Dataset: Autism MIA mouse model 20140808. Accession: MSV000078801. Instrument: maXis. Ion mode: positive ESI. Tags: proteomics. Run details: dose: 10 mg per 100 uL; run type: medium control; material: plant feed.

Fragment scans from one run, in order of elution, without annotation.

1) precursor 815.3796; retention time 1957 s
{"peaks": [[815.379, 954], [813.688, 480], [794.409, 220], [767.542, 220], [731.847, 310], [721.670, 230], [664.713, 230], [651.402, 215], [620.839, 265], [544.329, 465], [495.292, 220], [485.256, 290], [483.229, 200], [480.204, 225], [473.053, 225], [380.141, 225], [379.044, 225], [377.030, 615], [373.405, 370], [372.172, 195], [359.022, 375], [330.105, 330], [315.040, 220], [311.263, 195], [274.084, 200], [258.034, 215], [237.157, 260], [220.924, 210], [217.100, 205], [201.001, 235], [200.067, 215], [184.071, 999], [182.986, 280], [175.167, 265], [163.059, 265], [109.098, 215]]}

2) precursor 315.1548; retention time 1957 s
{"peaks": [[313.186, 506], [312.921, 573], [312.193, 466], [307.150, 626], [297.220, 479], [296.141, 453], [295.136, 692], [291.138, 559], [289.924, 586], [280.243, 999], [279.245, 506], [275.060, 746], [272.857, 746], [271.119, 466], [266.917, 626], [265.117, 692], [262.887, 613], [261.001, 826], [258.913, 692], [258.775, 573], [258.107, 653], [255.084, 479], [254.116, 533], [253.108, 706], [242.065, 506], [213.147, 559], [201.888, 546], [195.130, 599], [195.049, 799], [194.905, 466], [190.089, 772], [183.129, 506], [175.902, 466], [162.990, 599], [161.956, 626], [109.106, 559]]}

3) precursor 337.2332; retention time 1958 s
{"peaks": [[337.236, 999], [335.216, 595], [335.119, 317], [320.147, 389], [315.908, 309], [310.901, 412], [310.207, 325], [309.157, 357], [305.163, 404], [305.118, 333], [302.867, 333], [295.874, 389], [294.934, 325], [292.895, 389], [287.175, 357], [277.155, 428], [275.119, 341], [270.111, 325], [266.131, 349], [265.120, 317], [261.097, 357], [261.039, 349], [257.111, 428], [234.866, 317], [231.928, 309], [223.111, 365], [221.939, 412], [210.964, 333], [189.128, 428], [189.060, 491], [184.069, 380], [134.975, 341], [123.012, 404], [117.072, 452], [108.996, 436], [95.087, 404]]}

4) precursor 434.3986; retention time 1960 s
{"peaks": [[432.696, 216], [432.298, 243], [432.231, 448], [432.219, 383], [408.731, 275], [406.262, 243], [404.304, 254], [395.186, 232], [391.419, 270], [390.868, 211], [389.344, 999], [385.125, 265], [382.052, 297], [355.158, 211], [351.185, 227], [337.281, 259], [327.102, 254], [321.147, 216], [316.913, 205], [314.192, 389], [309.175, 265], [299.811, 302], [295.194, 281], [261.100, 243], [253.118, 205], [251.094, 216], [206.930, 275], [202.123, 275], [193.098, 286], [185.903, 216], [173.129, 275], [137.061, 907], [123.078, 275], [113.099, 367], [110.990, 259], [73.904, 221]]}

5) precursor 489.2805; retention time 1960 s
{"peaks": [[489.286, 999], [487.270, 331], [475.682, 251], [472.404, 257], [460.237, 331], [444.182, 251], [442.976, 325], [442.202, 270], [440.005, 306], [437.197, 288], [434.249, 331], [433.669, 435], [429.846, 264], [428.847, 331], [421.724, 264], [416.947, 337], [410.124, 257], [402.778, 349], [401.158, 300], [397.249, 362], [394.767, 411], [390.923, 423], [375.884, 264], [368.154, 288], [367.894, 257], [367.223, 276], [334.867, 251], [333.079, 276], [332.861, 288], [310.081, 313], [235.055, 251], [229.074, 282], [181.092, 245], [161.139, 325], [158.960, 264], [156.035, 270]]}

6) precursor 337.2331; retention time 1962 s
{"peaks": [[335.217, 477], [335.187, 676], [334.856, 538], [331.237, 492], [313.224, 676], [297.899, 999], [295.159, 492], [282.876, 661], [282.171, 645], [281.243, 615], [276.890, 446], [276.076, 892], [275.116, 722], [274.881, 446], [272.893, 553], [268.150, 738], [267.135, 430], [263.135, 461], [253.878, 569], [249.055, 692], [239.965, 507], [239.152, 753], [229.119, 676], [221.148, 645], [220.959, 553], [213.075, 722], [207.139, 615], [178.130, 661], [175.069, 599], [172.994, 738], [172.221, 430], [165.087, 738], [132.960, 799], [124.988, 615], [119.084, 553], [105.037, 707]]}

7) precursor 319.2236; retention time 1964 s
{"peaks": [[319.223, 999], [317.217, 367], [315.064, 175], [312.081, 234], [308.822, 313], [305.034, 202], [299.199, 191], [281.246, 181], [280.160, 250], [280.070, 218], [277.215, 154], [277.109, 218], [273.137, 191], [271.112, 186], [267.181, 223], [266.947, 202], [263.917, 287], [263.881, 229], [257.057, 319], [254.014, 218], [236.959, 197], [236.088, 181], [213.002, 292], [195.903, 223], [195.071, 170], [192.113, 223], [185.031, 335], [180.942, 213], [179.799, 213], [166.085, 181], [157.098, 181], [137.135, 159], [136.079, 260], [132.954, 202], [130.030, 276], [121.923, 223]]}

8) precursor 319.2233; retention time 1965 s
{"peaks": [[319.224, 999], [317.667, 305], [317.206, 557], [317.173, 381], [315.261, 404], [309.916, 183], [309.192, 214], [307.017, 198], [305.138, 252], [299.185, 206], [297.114, 191], [287.137, 336], [275.198, 313], [272.243, 473], [271.119, 206], [269.921, 389], [267.906, 343], [266.183, 305], [263.206, 305], [250.067, 297], [242.907, 259], [242.151, 282], [219.109, 206], [218.962, 236], [210.969, 313], [194.095, 305], [192.957, 229], [185.131, 313], [184.077, 313], [170.102, 313], [166.085, 275], [121.103, 343], [109.100, 313], [108.846, 480], [77.880, 328]]}

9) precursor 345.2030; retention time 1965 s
{"peaks": [[345.204, 999], [343.226, 177], [343.202, 163], [341.208, 224], [335.191, 224], [332.292, 187], [326.239, 149], [323.232, 187], [323.161, 201], [320.901, 168], [307.265, 159], [306.160, 196], [304.117, 257], [303.882, 290], [302.894, 173], [300.890, 187], [284.910, 168], [280.889, 238], [275.205, 163], [274.895, 149], [252.909, 290], [247.026, 135], [241.082, 163], [240.196, 243], [237.215, 140], [219.203, 154], [216.111, 224], [197.152, 191], [181.145, 308], [180.952, 247], [165.130, 163], [157.078, 219], [156.097, 205], [131.000, 187]]}

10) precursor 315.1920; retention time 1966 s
{"peaks": [[315.190, 999], [313.221, 205], [313.171, 210], [312.189, 192], [300.880, 160], [299.901, 164], [298.239, 146], [294.930, 187], [294.125, 155], [290.910, 210], [279.225, 233], [279.089, 187], [276.791, 160], [276.248, 205], [271.206, 173], [271.181, 196], [268.085, 265], [265.123, 192], [257.120, 192], [257.031, 201], [255.233, 237], [253.232, 187], [252.903, 214], [245.908, 214], [235.125, 192], [231.122, 160], [218.095, 187], [217.106, 196], [211.105, 210], [209.136, 155], [177.054, 173], [165.120, 210], [144.091, 164], [95.083, 150]]}

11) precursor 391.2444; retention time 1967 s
{"peaks": [[391.244, 999], [389.250, 90], [388.234, 71], [382.133, 75], [380.118, 79], [371.197, 92], [370.788, 71], [368.875, 73], [366.164, 85], [359.364, 132], [359.274, 169], [359.244, 79], [353.391, 124], [350.878, 85], [347.222, 75], [345.161, 77], [331.933, 85], [331.331, 90], [329.199, 77], [329.173, 79], [319.101, 77], [313.040, 119], [310.161, 75], [297.182, 103], [295.197, 70], [295.132, 94], [289.166, 70], [281.176, 75], [279.231, 94], [239.128, 94], [207.064, 77], [179.966, 73], [149.022, 103], [136.934, 77], [131.095, 92], [62.021, 71]]}

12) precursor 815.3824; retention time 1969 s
{"peaks": [[815.379, 263], [813.695, 311], [812.688, 234], [800.059, 182], [780.595, 244], [778.385, 182], [769.345, 234], [748.295, 253], [745.328, 191], [717.668, 253], [680.326, 225], [675.515, 225], [665.288, 291], [649.860, 258], [639.457, 196], [636.754, 272], [634.553, 210], [620.964, 196], [617.801, 234], [601.502, 186], [593.935, 210], [537.193, 234], [531.364, 182], [524.309, 234], [518.328, 177], [458.229, 182], [420.822, 249], [377.042, 311], [369.724, 344], [359.199, 205], [291.128, 215], [280.110, 220], [247.157, 225], [184.074, 999], [153.068, 215], [49.058, 177]]}
